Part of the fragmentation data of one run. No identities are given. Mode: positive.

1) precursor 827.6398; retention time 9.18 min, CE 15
825.2394	49
811.6340	58
793.3283	58
790.6383	65
788.1175	68
785.9102	73
764.8596	93
759.3855	73
758.3241	50
755.0842	50
748.3609	88
705.6939	52
693.4608	100
136.0786	51
136.0744	71
129.1030	68
120.0814	59
84.0809	65

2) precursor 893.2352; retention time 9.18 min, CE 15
886.3344	69
874.5317	87
863.0355	71
857.6642	72
852.5475	62
851.9240	82
848.2656	96
846.9054	100
845.5125	73
841.1245	60
803.1757	72
790.8237	61
779.9687	63
761.9851	59
136.0760	62
129.1023	82
86.0957	60
84.0810	86

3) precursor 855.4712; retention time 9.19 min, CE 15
853.2459	100
838.5777	49
836.1059	64
832.4913	74
817.1212	55
797.7466	49
792.1543	50
780.3895	86
779.7467	68
766.6640	51
753.3831	53
688.9775	78
214.7601	53
136.0752	65
129.1021	67
120.0800	89
86.0964	66
84.0803	48

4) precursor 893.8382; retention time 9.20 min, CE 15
882.3944	76
865.6845	67
857.2507	66
855.6183	100
839.9526	59
839.6561	67
816.3191	77
800.9872	73
795.2114	86
749.6769	63
377.2061	95
312.6914	67
170.7982	59
89.0040	70
63.0848	90
55.9429	84
54.9903	66
50.9958	69

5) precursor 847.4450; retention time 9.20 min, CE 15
842.9067	48
834.4445	65
830.2522	54
828.9287	49
825.1899	40
806.4242	56
801.2382	40
797.9565	54
749.3898	57
742.9992	41
734.7661	52
136.0767	47
129.1004	100
120.0807	97
110.0711	55
91.0549	39
86.0970	41
84.0445	55

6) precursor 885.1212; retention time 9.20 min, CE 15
875.4466	42
874.4733	56
865.3933	56
863.7144	100
835.6080	45
829.8167	55
819.9918	50
801.6035	59
779.6350	56
775.5167	46
754.4299	43
721.6666	65
705.2573	42
697.1396	43
136.0759	69
129.1025	68
120.0809	73
84.0816	48

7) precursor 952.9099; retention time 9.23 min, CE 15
947.9160	53
943.9683	54
943.6869	60
942.7196	64
942.3440	85
942.1693	62
937.8214	53
937.7423	71
916.0548	87
912.1189	55
895.8534	100
894.9782	67
885.5409	97
869.0140	52
857.9110	55
848.6937	47
833.2643	69
86.0959	48

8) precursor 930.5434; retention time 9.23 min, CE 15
928.9801	94
928.2027	73
924.8677	68
924.6488	77
919.0817	58
908.3804	55
887.2532	100
879.4023	59
875.9526	65
864.5241	79
862.3392	61
812.2487	62
764.3467	65
660.8404	68
129.1013	60
120.0817	72
86.0966	63
70.0653	55

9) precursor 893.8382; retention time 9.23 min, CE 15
891.3558	56
881.8444	58
879.9688	51
878.3875	59
872.9215	64
872.3719	52
872.2790	52
870.8365	100
866.9537	55
853.4898	70
845.9138	60
833.8287	68
797.8620	50
715.9402	59
129.1023	87
120.0812	50
110.0714	53
84.0803	57

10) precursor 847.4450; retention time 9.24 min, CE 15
845.6631	57
845.4979	90
841.8068	64
831.7697	43
831.7319	45
826.7223	64
822.3888	69
807.0087	39
803.3246	51
801.0466	38
768.4639	39
745.1915	53
745.0645	57
707.2111	55
685.8227	58
129.1016	100
120.0807	76
84.0798	54

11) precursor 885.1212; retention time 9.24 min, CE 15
883.2690	69
878.1070	60
871.9802	69
867.3114	62
854.4808	100
851.2847	64
833.7504	75
828.8412	55
816.8641	63
816.2297	59
808.2223	55
805.9531	59
783.1049	68
769.6027	63
136.0759	68
129.1014	59
120.0797	69
86.0959	94

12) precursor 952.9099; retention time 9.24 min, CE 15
950.2567	46
947.8506	48
946.8010	92
945.2128	61
941.5593	39
940.5929	56
934.1429	50
931.3796	53
930.8276	41
916.2567	58
907.3508	41
878.7099	44
847.6281	100
839.3676	54
824.8591	61
785.8918	40
129.1015	57
86.0969	55

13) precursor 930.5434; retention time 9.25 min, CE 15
926.8294	39
919.1888	48
916.7609	100
912.5599	39
910.5215	43
904.6997	61
902.8862	45
898.4703	42
891.9741	45
889.5450	43
888.1897	59
871.5846	49
867.2625	80
790.8109	42
789.3166	64
136.0745	54
120.0807	40
86.0963	72

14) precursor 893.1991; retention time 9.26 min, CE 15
888.3738	57
887.1026	63
873.7411	54
868.4772	69
853.3245	65
829.3563	100
824.4881	68
820.9384	57
815.0252	46
806.5410	74
793.1436	65
781.3743	48
756.1398	75
120.0810	60
86.0964	46
76.8914	57
62.0298	61
58.9904	66

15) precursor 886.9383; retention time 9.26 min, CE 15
884.6633	54
878.2850	49
875.6873	69
872.3352	59
869.5392	53
856.3942	65
856.2167	52
856.0436	100
845.5078	81
845.2686	65
824.4341	52
805.1838	50
786.0499	46
782.0883	52
718.2546	45
619.9138	55
129.1012	74
120.0807	65

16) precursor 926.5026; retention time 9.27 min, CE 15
926.5021	70
923.7889	51
911.4882	64
898.8147	56
893.9203	55
882.7853	65
877.4621	58
867.9726	62
858.1683	64
847.5844	58
820.8140	80
820.7368	75
789.2375	53
780.7894	100
772.5817	82
129.1020	61
120.0810	65
86.0961	79

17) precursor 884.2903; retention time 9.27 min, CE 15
882.7698	47
877.3909	77
866.8149	78
866.5605	100
852.8528	47
851.0776	52
847.2595	42
839.5873	43
830.9694	37
815.5714	44
807.8129	40
785.4049	60
688.2515	35
681.0706	34
136.0760	36
129.1019	43
120.0812	46
86.0968	43

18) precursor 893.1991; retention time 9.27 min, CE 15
891.5497	57
890.7753	42
890.3080	44
889.5712	70
880.9613	66
877.9154	100
877.7182	51
875.1724	50
854.7644	94
845.3079	59
842.7566	54
825.6600	49
807.7445	51
775.0442	83
671.2145	44
129.1022	54
86.0970	62
84.0811	44

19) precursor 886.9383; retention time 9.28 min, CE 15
883.6473	40
877.9086	35
875.6373	51
870.1564	59
869.9872	64
855.0638	34
852.5144	62
836.1753	58
822.8242	42
822.5583	46
803.7013	46
782.9589	50
757.4286	40
737.9659	66
129.1022	51
120.0805	100
86.0967	59
84.0809	44

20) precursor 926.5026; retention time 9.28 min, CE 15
924.5068	53
923.8463	52
922.4977	38
920.7551	71
919.3884	36
917.1684	61
889.1220	37
888.6973	71
872.8107	38
868.7246	100
866.4069	40
836.0378	52
829.9432	56
828.5833	36
815.8564	58
791.8448	52
698.4208	37
120.0802	36

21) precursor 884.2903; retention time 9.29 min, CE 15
879.1760	74
875.6979	68
872.0449	75
860.0488	99
852.4255	68
847.2155	67
843.1011	66
834.5301	98
833.5923	73
807.5809	92
794.2994	67
786.1407	90
782.7625	81
737.4074	81
708.8902	74
642.1873	97
129.1027	90
86.0963	100

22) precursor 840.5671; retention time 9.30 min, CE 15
834.5845	90
831.0828	80
829.9222	80
829.3762	77
797.2922	54
793.0192	100
790.2619	50
781.1350	81
779.1459	66
705.2013	66
634.1251	50
334.2123	51
229.8538	48
136.0762	67
120.0804	93
84.0442	54
56.0684	51
54.0296	48

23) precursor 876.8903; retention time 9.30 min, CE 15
859.8341	38
859.6013	27
857.6863	100
844.2897	44
842.9190	38
831.7264	31
823.8716	47
812.4909	31
811.0569	33
808.3624	40
780.9554	37
754.3880	29
748.6165	48
692.4263	27
136.0761	31
129.1014	39
120.0812	43
86.0962	37

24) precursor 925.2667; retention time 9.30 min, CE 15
925.2697	53
923.5132	44
922.4764	43
921.8659	48
916.9220	35
909.6221	35
909.4984	36
898.1378	65
894.3824	100
886.0197	34
874.5159	51
872.0375	62
852.5604	46
844.9132	39
835.0036	68
674.9072	35
129.1031	47
120.0796	37

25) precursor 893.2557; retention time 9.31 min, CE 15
890.9604	89
888.9327	66
877.9428	54
873.5431	89
870.9340	54
870.8201	57
868.8625	79
864.1693	54
851.9930	69
851.2245	69
824.4926	73
796.2537	62
739.0511	54
136.0760	54
129.1023	100
120.0803	87
86.0961	53
84.0799	59

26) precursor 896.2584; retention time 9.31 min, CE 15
892.6729	48
891.2660	65
889.6821	48
886.7814	54
880.3927	62
869.1883	51
865.5073	100
834.2766	45
823.4288	57
810.3240	50
788.8741	49
782.2664	51
779.3376	66
712.1963	47
129.1013	50
120.0809	51
86.0967	55
84.0811	49

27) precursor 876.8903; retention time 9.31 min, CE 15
866.0530	55
862.6411	53
849.4455	55
832.3734	53
824.3085	58
823.7686	56
820.8820	52
810.6714	73
808.0270	74
806.4091	52
795.5464	76
743.2435	63
740.6187	66
739.8540	59
733.7515	69
712.5280	100
129.1025	76
86.0969	89

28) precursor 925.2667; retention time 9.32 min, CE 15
920.3257	70
917.9246	59
913.3998	48
906.6454	97
892.1680	79
876.6243	48
866.6093	62
865.4340	54
851.5884	57
846.2917	56
830.8883	58
769.1367	51
743.6412	100
738.1905	56
696.0904	48
129.1019	49
120.0811	47
86.0966	51

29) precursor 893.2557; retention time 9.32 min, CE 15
883.2787	49
882.3157	54
881.6799	57
871.7884	49
868.2724	75
861.6630	49
851.2665	90
846.1472	85
836.5989	72
832.8392	80
831.8366	59
776.7197	100
772.6776	97
726.2076	61
186.1873	53
136.0756	58
129.1017	57
110.0709	70

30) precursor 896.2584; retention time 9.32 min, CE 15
889.2029	83
884.7717	49
869.0222	56
866.6273	50
847.8598	82
847.0874	53
844.4329	63
803.3870	73
782.3992	49
780.6474	99
774.9159	100
761.8008	67
759.5114	58
756.4486	64
740.0498	84
728.8787	56
129.1022	63
120.0810	90

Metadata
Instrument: Waters SYNAPT G2-S
